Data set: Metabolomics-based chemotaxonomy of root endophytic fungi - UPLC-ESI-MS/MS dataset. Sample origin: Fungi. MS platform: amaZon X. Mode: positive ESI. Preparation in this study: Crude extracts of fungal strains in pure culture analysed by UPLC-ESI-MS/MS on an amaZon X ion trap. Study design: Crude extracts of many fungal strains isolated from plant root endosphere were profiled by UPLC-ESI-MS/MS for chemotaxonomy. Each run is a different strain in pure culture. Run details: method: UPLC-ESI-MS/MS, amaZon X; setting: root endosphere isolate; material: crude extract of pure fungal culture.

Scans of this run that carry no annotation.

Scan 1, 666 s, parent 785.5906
strong (>30%): 669.341 487.228 581.331 670.309 597.312 395.266 767.340
medium (5-30%): 582.355 411.218 783.490 765.344 415.239 725.325 483.243 523.260 707.398 599.316 598.341

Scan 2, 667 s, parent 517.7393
strong (>30%): 361.977 499.356 508.140 406.072 501.144 400.116 495.472 475.349 402.488 472.209 404.885 500.289 412.974 320.936 414.088
medium (5-30%): 403.911 312.767 403.167

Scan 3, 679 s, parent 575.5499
strong (>30%): 455.321
medium (5-30%): 495.329 456.269 496.321
weak (<5%): 483.176 495.052 558.127 471.234 367.272 238.943 559.340 420.238 239.972 393.166 531.180 407.228 530.148 265.187

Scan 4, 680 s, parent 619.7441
strong (>30%): 499.333 500.305
medium (5-30%): 539.318 501.358
weak (<5%): 540.287 265.148 239.119 455.403 601.384 509.022 309.114

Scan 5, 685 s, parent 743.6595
strong (>30%): 725.302 523.269 539.137
medium (5-30%): 726.313 521.060 355.193 337.182 524.241 521.245 726.015 371.136 522.197 355.981 354.800 707.412 338.236 522.832 353.181

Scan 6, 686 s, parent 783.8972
strong (>30%): 669.320 581.323 597.281
medium (5-30%): 670.298 411.162 395.187 598.340 765.402 582.248 483.236 297.129 412.310 396.208 583.245
weak (<5%): 484.276 671.270 766.372 413.259

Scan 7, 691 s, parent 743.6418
strong (>30%): 725.343 523.292 726.307
medium (5-30%): 707.348 337.121 539.227 371.229 355.205 524.319 521.268 353.183 505.148 354.877 373.214 557.270 706.996 708.336 724.481

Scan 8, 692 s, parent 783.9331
strong (>30%): 669.349 581.333 597.281 395.233 670.286
medium (5-30%): 411.215 582.335 483.230 765.453 598.306 396.245 297.134 563.389 583.313 671.337
weak (<5%): 437.239 412.234 766.365

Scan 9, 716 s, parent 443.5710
strong (>30%): 423.174 425.369 424.187 186.133 319.083
medium (5-30%): 314.257 227.123 228.098 413.053 279.053 426.247 282.235 324.242 383.016 301.091 185.180 405.213 407.332

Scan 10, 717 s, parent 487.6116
strong (>30%): 359.215 470.181 427.240 448.043 469.260
medium (5-30%): 187.147 360.275 209.054 395.095 468.126 343.080 455.911 316.210 478.328 397.285 360.051 471.355 450.548

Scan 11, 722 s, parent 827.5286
strong (>30%): 641.353 623.322 767.429 437.271 413.267 642.299
medium (5-30%): 581.349 624.309 768.396 377.293 438.273 711.298 563.288 765.457 582.288 414.262 712.337 605.317

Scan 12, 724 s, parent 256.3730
strong (>30%): 237.211 219.200
medium (5-30%): 116.145 167.098 111.021 200.121 135.146 220.178 100.046 158.154 238.153 130.122 157.175 188.865 186.187 187.064 227.181 169.054

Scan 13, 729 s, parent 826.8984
strong (>30%): 711.340 623.281 639.313 437.249 712.349 641.345
medium (5-30%): 765.476 624.319 807.468 767.408 640.296 411.274 525.260 642.341 377.209 713.291 413.231 581.270

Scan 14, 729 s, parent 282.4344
strong (>30%): 247.197 265.186
medium (5-30%): 149.123 177.156 135.172 248.201 163.119 191.163 266.188 109.134 142.163 123.155 151.192 153.065
weak (<5%): 226.233 165.177 198.162 212.237

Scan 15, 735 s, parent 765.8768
strong (>30%): 597.308 651.311 563.302 598.284 652.271
medium (5-30%): 411.234 483.243 395.245 564.317 297.146 653.312 599.277 377.249 396.303 484.191 465.197 412.242
weak (<5%): 565.302

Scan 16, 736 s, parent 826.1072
strong (>30%): 711.346 641.328 623.292 581.314 437.240 767.454 639.320 455.234 765.455 712.305
medium (5-30%): 823.437 624.370 413.251 807.452 395.238 808.393 563.306 824.538

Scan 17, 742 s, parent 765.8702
strong (>30%): 597.293 651.265 563.307 747.345
medium (5-30%): 483.221 598.318 652.334 395.220 564.306 411.177 748.328 484.250 377.232 412.230 297.070 545.285 419.162 653.301

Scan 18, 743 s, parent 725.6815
strong (>30%): 707.286 709.255 708.343 645.343
medium (5-30%): 627.382 571.409 397.217 646.384 647.385 629.379 573.417 706.809 313.132 563.355 555.277 678.258 572.327
weak (<5%): 396.807

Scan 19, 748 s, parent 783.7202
strong (>30%): 597.313 623.310 723.406 437.225 598.294
medium (5-30%): 624.291 369.227 724.407 377.288 537.315 438.236 563.383 779.529 599.338 538.313 725.457 721.457 378.275

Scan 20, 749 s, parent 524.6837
strong (>30%): 359.151 360.172 313.237 359.710
medium (5-30%): 314.219 331.157 504.412 358.212 480.248 508.234 361.334 357.711 503.174 453.973 243.941 211.193 446.116 485.085

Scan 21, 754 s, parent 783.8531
strong (>30%): 597.303 623.287 437.219 723.397 598.288
medium (5-30%): 369.210 724.393 624.302 781.469 377.249 537.313 438.210 779.471 563.260 599.273 378.281 370.191 538.350

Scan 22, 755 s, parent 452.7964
strong (>30%): 312.348
medium (5-30%): 313.338 310.384
weak (<5%): 172.213 184.216 435.254 173.201 339.336 406.178

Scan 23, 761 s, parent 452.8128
strong (>30%): 312.355
medium (5-30%): 313.363 310.330 346.093
weak (<5%): 340.102 433.201 436.148 227.032 314.307 406.231 407.223 411.057 389.107 442.738 369.409 161.078 318.103 339.125

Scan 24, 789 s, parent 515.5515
strong (>30%): 496.307 412.678 235.178 466.297 359.128 485.243 414.086 353.331 330.185
medium (5-30%): 443.902 370.232 499.240 481.336 371.246 413.133 497.339 415.264 261.175

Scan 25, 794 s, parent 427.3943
strong (>30%): 379.292 409.257 407.260 380.216 283.069 301.186
medium (5-30%): 255.067 381.337 309.237 410.248 285.189 391.319 337.112 311.155 411.310 237.184 239.129 284.102

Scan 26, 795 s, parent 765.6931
strong (>30%): 597.309 605.315 598.280 705.423
medium (5-30%): 606.304 763.456 369.262 537.312 437.207 419.268 706.370 563.263 493.324 538.355 599.297 587.246 377.197
weak (<5%): 370.182

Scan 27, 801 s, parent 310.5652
strong (>30%): 275.232 293.269
medium (5-30%): 276.243 294.251 135.180 163.141 149.162 121.152 177.145 219.215 191.189 109.104 212.194 205.216 226.240
weak (<5%): 156.117 193.199 128.150

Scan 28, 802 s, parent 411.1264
strong (>30%): 287.156 393.311 283.206 315.208 285.143 341.212 267.088 269.123 291.188 394.299 227.160 375.359
medium (5-30%): 391.273 325.225 288.172 327.194 329.231 289.105

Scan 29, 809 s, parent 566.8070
strong (>30%): 387.247 341.289 388.225 387.748
medium (5-30%): 388.737 342.363 389.208 386.255 507.293
weak (<5%): 415.240 509.171 489.216 417.173 359.228 254.113 385.725 508.118 343.328

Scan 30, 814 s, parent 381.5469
strong (>30%): 363.285 257.222 175.068 339.151 159.119 365.275 357.135
medium (5-30%): 135.052 321.335 164.991 337.239 371.087 215.178 157.041 187.194 340.116 368.397 227.185

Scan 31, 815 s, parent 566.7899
strong (>30%): 387.245 341.278 388.222 387.736
medium (5-30%): 342.299 388.696 551.195 415.215 359.264 386.247 507.147
weak (<5%): 551.489 254.131 385.781 389.178 417.154 490.283 386.831

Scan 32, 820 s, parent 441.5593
strong (>30%): 423.297
medium (5-30%): 251.205 199.186 424.332 422.227 159.114 261.094 147.095 369.199 405.421 173.165 406.366 315.289 213.244 233.146 277.137 411.330 289.014

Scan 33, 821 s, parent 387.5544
strong (>30%): 341.306
medium (5-30%): 254.108 342.241 240.943 255.136 232.991 267.221 247.033
weak (<5%): 242.919 374.119 367.751 209.073 328.148 355.053 275.120 237.090 123.054 151.139

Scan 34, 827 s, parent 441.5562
strong (>30%): 423.317
medium (5-30%): 422.168 424.261 405.331 299.269 409.236 281.223 145.133 199.000 396.201 287.166 341.161 229.163 231.091 297.186 261.013 399.256 305.136

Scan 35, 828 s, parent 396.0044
strong (>30%): 311.191 377.276 269.177 293.183
medium (5-30%): 378.263 251.120 312.228 307.199 297.179 325.217 283.181 271.261 199.200 253.212 241.178 379.227 185.131 326.254

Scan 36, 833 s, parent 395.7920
strong (>30%): 377.277 311.191 251.171
medium (5-30%): 293.151 269.183 307.193 378.344 325.245 283.148 271.090 312.149 173.147 335.138 270.186 265.215 299.130 297.181 337.228

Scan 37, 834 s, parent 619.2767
strong (>30%): 361.318 360.329 617.402 599.416 337.362 309.321
medium (5-30%): 600.449 601.321 557.189 320.232 319.283 300.205 357.275 321.272 338.344 301.317 602.258 614.347

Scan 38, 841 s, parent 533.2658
strong (>30%): 431.281 372.220
medium (5-30%): 432.274 415.259 373.212 371.265 345.205 531.334 475.286 416.259 419.979 307.885 303.221
weak (<5%): 328.193 429.361 413.181 389.259 374.318

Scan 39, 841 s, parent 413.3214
strong (>30%): 301.100
medium (5-30%): 302.084 170.982 188.975
weak (<5%): 189.946 283.154 289.093 411.295 284.026

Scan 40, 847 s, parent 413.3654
strong (>30%): 301.092
medium (5-30%): 302.079 284.169 188.962 170.950 395.253 357.190 285.204 393.196 396.394
weak (<5%): 373.309 258.977 287.305 371.220 327.241 273.944 190.022 246.989

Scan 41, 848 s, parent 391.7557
strong (>30%): 148.999 279.075
medium (5-30%): 167.021 278.825 113.107 260.909 149.994
weak (<5%): 259.921 280.176 373.259 348.209 278.226 237.160 168.057 195.133 163.147 202.027 375.225

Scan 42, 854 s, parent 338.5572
strong (>30%): 321.278 303.269
medium (5-30%): 304.235 322.294 149.152 135.124 191.153 233.170 121.155 177.191 198.210 163.145 109.151 247.258 212.148
weak (<5%): 151.096 111.123 205.133

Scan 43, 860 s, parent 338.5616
strong (>30%): 321.288 303.287
medium (5-30%): 322.251 304.255 149.156 135.165 163.179 177.127 282.219 205.185 240.138 254.223 123.122 212.187
weak (<5%): 151.164 191.120 226.248 219.224

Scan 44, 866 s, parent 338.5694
strong (>30%): 321.286 303.285
medium (5-30%): 322.277 304.247 149.143 135.153 163.134 125.115 223.160 254.277 191.194 121.143 268.269 198.165 233.205 109.127
weak (<5%): 212.231 226.206

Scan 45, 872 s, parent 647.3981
strong (>30%): 645.402 513.249 419.150
medium (5-30%): 647.399 420.162 514.296 263.101 629.311 335.121
weak (<5%): 630.289 447.293 278.018 601.332 600.442 411.260 469.222 285.128 271.140

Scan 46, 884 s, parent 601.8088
strong (>30%): 545.305 546.231 490.237
medium (5-30%): 491.204 547.316 355.265 515.188 475.272 557.416 339.217 463.290 582.111 559.208 369.962 243.128 383.235 574.350
weak (<5%): 326.301

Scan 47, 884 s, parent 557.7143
strong (>30%): 439.275 440.355 431.224
medium (5-30%): 540.341 420.272 363.118 455.261 472.223 372.277 516.157 479.272 186.206 316.209 178.116 432.285 539.619 312.897 335.303

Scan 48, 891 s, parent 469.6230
strong (>30%): 467.301 270.245 339.103 393.199 283.090 435.148
medium (5-30%): 452.200 426.227 386.149 367.154 450.097 414.192 381.160 359.195 300.761 329.679 337.197 379.227

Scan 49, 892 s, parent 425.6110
strong (>30%): 407.319 408.342 284.264 341.189 298.263 257.158 383.128 405.297 285.206
medium (5-30%): 199.995 344.992 239.084 231.175 163.053 381.094 397.335 382.222 336.178

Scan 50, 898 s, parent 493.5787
strong (>30%): 381.265 379.243 413.331
medium (5-30%): 382.191 475.290 351.134 463.289 464.772 461.361 286.989 485.335 339.093 349.017 469.741 418.335 265.267 347.366 315.116

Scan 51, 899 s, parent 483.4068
strong (>30%): 465.235 283.141 423.271 353.185 355.371 481.150 341.240 420.106 463.238 365.294 227.105 481.394 467.309
medium (5-30%): 229.970 424.293 466.222 251.019 400.146

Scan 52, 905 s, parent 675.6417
strong (>30%): 541.266 389.125 419.180 673.362 672.983
medium (5-30%): 542.311 657.251 335.136 645.307 673.957 420.238 390.223 421.100 336.153 657.500 586.835 442.397 424.209

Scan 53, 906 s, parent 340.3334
strong (>30%): 270.274 116.129 256.271 228.245 214.222 242.227 200.209 186.213 284.275 135.143 298.280 144.163 121.136 130.160 172.191 158.148
medium (5-30%): 107.141 149.169

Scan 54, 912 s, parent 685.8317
strong (>30%): 558.991
medium (5-30%): 667.417

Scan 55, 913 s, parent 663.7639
strong (>30%): 607.320 551.263 608.279
medium (5-30%): 552.272 495.254 609.287
weak (<5%): 496.290 553.232 608.989 497.297

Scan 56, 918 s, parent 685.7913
strong (>30%): 552.085 598.116 519.054 656.116 620.022 627.239

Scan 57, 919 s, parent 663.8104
strong (>30%): 607.311 551.264 608.274
medium (5-30%): 552.267 495.245 609.299 553.252 496.342
weak (<5%): 551.771 552.738 550.430 497.228

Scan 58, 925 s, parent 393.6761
strong (>30%): 268.158 269.154
medium (5-30%): 267.139 335.214 211.133 199.116 251.141 309.200 375.243 270.158
weak (<5%): 323.289 253.140 283.167 336.265 225.131 213.099 171.074 291.106

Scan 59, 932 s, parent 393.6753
strong (>30%): 268.144 269.153
medium (5-30%): 267.195 335.250 211.124 309.181 375.319 199.096 251.146 283.171
weak (<5%): 134.111 270.166 265.187 249.191 336.244 227.135 225.082 291.183

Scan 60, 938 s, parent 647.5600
strong (>30%): 527.360 528.335
medium (5-30%): 567.346 529.409
weak (<5%): 568.281 391.198 645.432 239.049 591.183 507.397 629.661

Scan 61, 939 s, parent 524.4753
strong (>30%): 199.918
medium (5-30%): 167.969 253.893 165.945 166.958 327.177 201.895 200.968 271.876 522.787 270.251
weak (<5%): 522.527 169.075 384.257 385.272 479.295 505.431 283.185

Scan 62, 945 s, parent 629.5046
strong (>30%): 573.317 574.282
medium (5-30%): 317.151 261.085 516.241 575.317 318.170 517.220
weak (<5%): 404.078 627.372 611.406 313.266 518.153 619.117 543.359 405.156 415.194 610.298

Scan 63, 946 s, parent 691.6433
strong (>30%): 571.386 572.390
medium (5-30%): 573.384
weak (<5%): 611.304 689.405 612.319 686.408 688.116 309.121 527.401

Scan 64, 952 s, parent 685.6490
strong (>30%): 683.388 682.363 682.767 680.553 681.982 663.116
medium (5-30%): 681.055 627.532 515.149 649.326 651.308 618.398 514.339 303.053 531.211 623.428 405.233 266.147

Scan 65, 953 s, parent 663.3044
strong (>30%): 607.283 551.265 608.286
medium (5-30%): 552.268 495.273 661.388
weak (<5%): 496.259 647.339 643.320 653.306 590.270 661.683 552.867 481.314 489.275 502.272 479.290 490.360

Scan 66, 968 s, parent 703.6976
strong (>30%): 701.393 419.201 569.355
medium (5-30%): 685.400 389.204 686.353 529.360 683.506 390.139 571.405 701.781 570.244 696.788 681.995 697.710 573.459 642.320 445.230

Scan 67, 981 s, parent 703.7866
strong (>30%): 569.341 419.142
medium (5-30%): 570.317 263.117 420.160 571.269
weak (<5%): 685.348 701.771 525.313 683.374 285.134 684.329 702.121 686.247 244.075 701.413 223.178 687.209

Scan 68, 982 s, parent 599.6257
strong (>30%): 317.158
medium (5-30%): 581.345 318.149 582.364 396.303 343.065 415.161 580.259 555.452 344.168
weak (<5%): 472.405 265.175 545.266 345.205 395.204 343.259 329.197 497.315

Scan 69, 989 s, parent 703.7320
strong (>30%): 701.426 701.716 569.308 419.147
medium (5-30%): 702.054 570.271 701.044 420.172 263.051
weak (<5%): 656.648 559.584 687.375 263.310 285.096 475.502 677.396 469.192 577.522

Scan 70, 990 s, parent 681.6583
strong (>30%): 679.427
medium (5-30%): 561.151 543.318 663.125 545.313 561.352 307.168 664.313 544.285 560.925 662.584 528.194 411.258 562.368 663.361 546.349 618.464 660.054

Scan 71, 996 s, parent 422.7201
strong (>30%): 336.252 337.262
medium (5-30%): 134.086 350.273 148.116 351.307 322.284 296.211 338.226
weak (<5%): 162.177 364.217 323.182 135.062 239.070 133.075 378.288 324.339 352.187

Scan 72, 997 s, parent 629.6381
strong (>30%): 613.349 317.197 293.201 611.301 322.682 353.155 347.285 544.273 491.740 580.474 403.209 605.334 607.241 585.369 507.295 416.161 610.447 575.187

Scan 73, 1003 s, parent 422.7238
strong (>30%): 336.243 337.272
medium (5-30%): 350.243 134.158 148.121 351.299 322.211 338.261
weak (<5%): 323.276 162.178 296.172 352.269 120.091 135.121 364.244 297.143 378.242

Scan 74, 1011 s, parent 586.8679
strong (>30%): 530.298 474.304 531.308
medium (5-30%): 475.279
weak (<5%): 558.445 532.258 530.844 476.193 543.360 531.995
